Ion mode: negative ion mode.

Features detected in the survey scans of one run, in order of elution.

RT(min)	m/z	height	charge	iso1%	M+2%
0.08	116.921	6.1e0	-	-	-
0.10	361.712	8.1e0	-	-	-
0.12	733.572	3.0e0	-	-	-
0.14	122.969	1.6e1	-	-	-
0.14	217.821	1.0e1	-	-	-
0.14	116.928	9.1e0	-	-	-
0.15	599.565	4.1e0	-	-	-
0.15	630.521	3.0e0	-	-	-
0.17	304.783	2.3e1	-	-	-
0.20	216.827	1.0e1	-	-	-
0.20	244.860	5.8e0	-	-	-
0.20	188.885	4.1e0	-	-	-
0.22	214.827	8.1e0	-	-	-
0.24	163.887	4.1e0	-	-	-
0.24	147.893	3.0e0	-	-	-
0.27	305.778	2.3e1	-	-	-
0.27	137.010	1.2e1	-	-	-
0.27	166.891	4.1e0	-	-	-
0.29	148.901	1.2e1	-	-	-
0.29	259.818	6.1e0	-	-	-
0.29	104.928	4.1e0	-	-	-
0.31	143.898	2.0e1	-	-	-
0.31	144.892	1.8e1	-	-	-
0.31	233.820	9.1e0	-	-	-
0.31	246.851	7.1e0	-	-	-
0.31	340.842	4.1e0	-	-	-
0.31	224.855	4.1e0	-	-	-
0.31	332.765	3.0e0	-	-	-
0.32	296.774	8.1e0	-	-	-
0.36	145.899	1.6e1	-	-	-
0.36	390.825	1.2e1	-	-	-
0.37	305.783	2.3e1	-	-	-
0.37	248.861	5.1e0	-	-	-
0.37	342.873	5.1e0	-	-	-
0.39	140.897	1.8e1	-	-	-
0.39	218.828	1.3e1	-	-	-
0.41	190.889	9.1e0	-	-	-
0.43	247.941	1.3e1	-	-	-
0.43	457.791	7.1e0	-	-	-
0.43	449.680	6.1e0	-	-	-
0.44	142.893	1.3e1	-	-	-
0.44	188.885	7.1e0	-	-	-
0.44	295.797	6.1e0	-	-	-
0.48	148.896	1.0e1	-	-	-
0.48	238.860	5.1e0	-	-	-
0.48	344.867	5.1e0	-	-	-
0.51	304.783	2.2e1	-	-	-
0.51	304.874	7.1e0	-	-	-
0.54	190.885	1.0e1	-	-	-
0.54	146.935	9.8e0	-	-	-
0.54	298.785	9.1e0	-	-	-
0.54	190.920	5.5e0	-	-	-
0.56	300.785	1.4e1	-	-	-
0.56	310.782	1.3e1	-	-	-
0.56	102.949	1.2e1	-	-	-
0.56	533.707	5.1e0	-	-	-
0.58	301.784	1.1e1	-	-	-
0.59	143.900	1.8e1	-	-	-
0.59	216.829	8.1e0	-	-	-
0.59	448.681	4.1e0	-	-	-
0.61	116.930	8.1e0	-	-	-
0.61	243.857	6.1e0	-	-	-
0.63	308.784	2.0e1	-	-	-
0.65	122.971	1.5e1	-	-	-
0.65	148.902	1.2e1	-	-	-
0.71	102.988	2.0e1	-	-	-
0.92	686.927	2.0e1	-	-	-
1.00	196.973	1.7e1	-	-	-
1.02	112.984	1.3e1	-	-	-
1.02	212.901	1.2e1	-	-	-
1.07	408.790	1.5e1	-	-	-
1.11	213.903	2.4e1	-	-	-
1.11	488.821	1.7e1	-	-	-
1.11	242.861	1.5e1	-	-	-
1.11	401.977	9.7e0	-	-	-
1.12	403.789	2.0e1	-	-	-
1.12	247.940	1.8e1	-	-	-
1.12	145.897	1.5e1	-	-	-
1.12	405.781	1.4e1	-	-	-
1.12	148.898	1.1e1	-	-	-
1.14	143.898	2.0e1	-	-	-
1.17	190.886	1.1e1	-	-	-
1.17	458.779	7.1e0	-	-	-
1.19	239.863	9.1e0	-	-	-
1.21	175.020	1.4e1	-	-	-
1.21	357.968	6.1e0	-	-	-
1.22	308.781	1.7e1	-	-	-
1.22	142.898	1.1e1	-	-	-
1.22	176.856	1.0e1	-	-	-
1.22	393.821	8.3e0	-	-	-
1.22	178.885	7.5e0	-	-	-
1.24	302.784	2.4e1	-	-	-
1.24	178.852	9.4e0	-	-	-
1.24	148.903	8.6e0	-	-	-
1.26	566.035	1.9e1	-	-	-
1.26	250.871	1.1e1	-	-	-
1.29	137.005	1.4e1	-	-	-
1.31	247.935	1.8e1	-	-	-
1.33	137.008	1.0e1	-	-	-
1.34	166.891	9.1e0	-	-	-
1.36	299.785	6.9e0	-	-	-
1.41	247.939	1.9e1	-	-	-
1.41	306.787	1.6e1	-	-	-
1.41	160.009	1.4e1	-	-	-
1.41	143.895	1.3e1	-	-	-
1.41	301.786	9.1e0	-	-	-
1.45	462.786	2.2e1	-	-	-
1.45	144.895	1.4e1	-	-	-
1.45	547.829	1.2e1	-	-	-
1.46	460.784	2.4e1	-	-	-
1.46	406.952	2.3e1	-	-	-
1.46	354.988	2.2e1	-	-	-
1.46	464.794	2.2e1	-	-	-
1.46	489.867	2.0e1	-	-	-
1.46	456.811	1.2e1	-	-	-
1.46	116.929	1.0e1	-	-	-
1.50	348.857	1.5e1	-	-	-
1.50	308.775	1.3e1	-	-	-
1.53	576.824	6.1e0	-	-	-
1.55	530.855	1.6e1	-	-	-
1.55	116.963	8.1e0	-	-	-
1.56	416.912	1.6e1	-	-	-
1.56	601.772	1.1e1	-	-	-
1.56	500.849	1.0e1	-	-	-
1.56	365.937	6.1e0	-	-	-
1.58	417.806	1.4e1	-	-	-
1.60	361.970	2.0e1	-	-	-
1.60	229.936	1.9e1	-	-	-
1.60	639.841	1.3e1	-	-	-
1.60	151.042	5.4e0	-	-	-
1.63	163.887	1.0e1	-	-	-
1.67	307.785	2.0e1	-	-	-
1.70	304.784	2.4e1	-	-	-
1.70	306.787	2.1e1	-	-	-
1.70	166.887	7.1e0	-	-	-
1.72	308.785	2.0e1	-	-	-
1.72	178.884	6.1e0	-	-	-
1.73	391.823	1.1e1	-	-	-
1.73	115.920	6.0e0	-	-	-
1.73	186.929	4.1e0	-	-	-
1.75	393.829	6.1e0	-	-	-
1.79	242.862	1.4e1	-	-	-
1.82	247.934	1.9e1	-	-	-
1.82	137.007	1.3e1	-	-	-
1.84	270.865	5.1e0	-	-	-
1.87	144.893	2.0e1	-	-	-
1.94	454.754	8.1e0	-	-	-
1.96	178.842	1.8e1	-	-	-
1.96	145.895	1.0e1	-	-	-
1.97	305.782	1.2e1	-	-	-
1.97	240.866	1.2e1	-	-	-
2.04	102.948	8.1e0	-	-	-
2.09	247.937	1.9e1	-	-	-
2.11	308.786	1.3e1	-	-	-
2.13	301.783	1.5e1	-	-	-
2.14	137.010	2.2e1	-	-	-
2.14	148.901	1.0e1	-	-	-
2.14	115.919	6.1e0	-	-	-
2.18	102.950	7.0e0	-	-	-
2.19	303.785	8.1e0	-	-	-
2.19	219.835	5.1e0	-	-	-
2.21	304.791	1.8e1	-	-	-
2.21	178.847	1.6e1	-	-	-
2.24	307.775	7.1e0	-	-	-
2.26	146.897	2.2e1	-	-	-
2.26	166.889	6.1e0	-	-	-
2.28	145.896	8.1e0	-	-	-
2.30	143.897	1.2e1	-	-	-
2.30	237.873	4.1e0	-	-	-
2.31	362.719	8.1e0	-	-	-
2.33	140.899	1.8e1	-	-	-
2.33	479.029	1.1e1	-	-	-
2.35	144.898	2.0e1	-	-	-
2.35	148.901	1.3e1	-	-	-
2.35	220.829	1.0e1	-	-	-
2.35	142.901	9.1e0	-	-	-
2.35	450.736	4.1e0	-	-	-
2.38	116.927	7.0e0	-	-	-
2.40	244.861	6.8e0	-	-	-
2.43	301.785	8.1e0	-	-	-
2.47	143.899	1.6e1	-	-	-
2.47	102.936	1.1e1	-	-	-
2.48	145.897	1.4e1	-	-	-
2.52	144.894	2.1e1	-	-	-
2.52	166.898	6.1e0	-	-	-
2.53	188.888	7.1e0	-	-	-
2.57	534.956	1.7e1	-	-	-
2.57	137.011	1.3e1	-	-	-
2.58	244.856	1.0e1	-	-	-
2.60	532.945	1.9e1	-	-	-
2.62	148.897	1.1e1	-	-	-
2.62	116.925	1.0e1	-	-	-
2.64	246.933	2.1e1	-	-	-
2.64	308.781	9.1e0	-	-	-
2.64	145.900	9.1e0	-	-	-
2.65	140.897	1.6e1	-	-	-
2.65	143.895	1.4e1	-	-	-
2.65	102.931	5.1e0	-	-	-
2.67	246.857	7.4e0	-	-	-
2.67	177.863	5.1e0	-	-	-
